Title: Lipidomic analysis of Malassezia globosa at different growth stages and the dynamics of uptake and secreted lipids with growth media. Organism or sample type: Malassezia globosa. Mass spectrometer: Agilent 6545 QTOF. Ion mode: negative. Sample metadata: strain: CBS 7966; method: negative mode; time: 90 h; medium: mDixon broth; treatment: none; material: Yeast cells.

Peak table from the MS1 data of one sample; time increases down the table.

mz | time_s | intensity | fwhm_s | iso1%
255.234 | 1811 | 9.2e2 | 5 | -
132.879 | 1812 | 9.1e2 | 8 | -
109.041 | 1813 | 1.4e3 | 6 | -
119.025 | 1813 | 1.0e3 | 3 | -
177.017 | 1814 | 1.7e3 | 5 | -
165.906 | 1814 | 9.0e2 | 6 | -
134.877 | 1815 | 8.6e2 | 9 | -
109.009 | 1815 | 1.4e3 | 2 | -
207.009 | 1820 | 8.9e2 | 7 | -
116.933 | 1821 | 9.0e2 | 4 | -
955.972 | 1821 | 1.8e3 | 20 | -
222.025 | 1822 | 9.3e2 | 3 | -
234.761 | 1824 | 9.5e2 | 8 | -
174.828 | 1825 | 1.2e3 | 7 | -
151.020 | 1825 | 9.0e2 | 2 | -
221.025 | 1827 | 1.7e3 | 6 | -
176.020 | 1827 | 1.6e3 | 5 | -
157.015 | 1828 | 8.7e2 | 6 | -
152.019 | 1828 | 1.6e3 | 1 | -
163.908 | 1830 | 9.9e2 | 2 | -
220.027 | 1830 | 1.3e3 | 5 | -
219.030 | 1831 | 9.9e2 | 6 | -
132.880 | 1831 | 8.7e2 | 8 | -
146.963 | 1834 | 1.1e3 | 9 | -
202.019 | 1835 | 1.1e3 | 5 | -
175.023 | 1835 | 1.0e3 | 5 | -
134.877 | 1835 | 1.0e3 | 20 | -
107.025 | 1836 | 1.4e3 | 8 | -
104.997 | 1836 | 1.1e3 | 3 | -
161.005 | 1838 | 1.3e3 | 6 | -
127.897 | 1839 | 1.1e3 | 4 | -
116.026 | 1840 | 1.3e3 | 4 | -
138.860 | 1840 | 1.0e3 | 4 | -
119.025 | 1840 | 1.2e3 | 3 | -
146.962 | 1840 | 9.4e2 | 5 | -
232.763 | 1842 | 8.7e2 | 5 | -
204.017 | 1844 | 1.6e3 | 2 | -
180.923 | 1844 | 9.2e2 | 2 | -
120.057 | 1844 | 8.6e2 | 3 | -
146.966 | 1845 | 1.1e3 | 4 | -
134.036 | 1845 | 9.4e2 | 5 | -
225.796 | 1845 | 1.6e3 | 3 | -
983.992 | 1849 | 1.1e3 | 5 | -
127.897 | 1849 | 8.8e2 | 2 | -
151.020 | 1850 | 9.8e2 | 2 | -
134.877 | 1850 | 9.6e2 | 11 | -
339.328 | 1853 | 1.0e3 | 3 | -
223.022 | 1854 | 9.1e2 | 3 | -
179.014 | 1854 | 1.2e3 | 7 | -
104.997 | 1854 | 1.2e3 | 6 | -
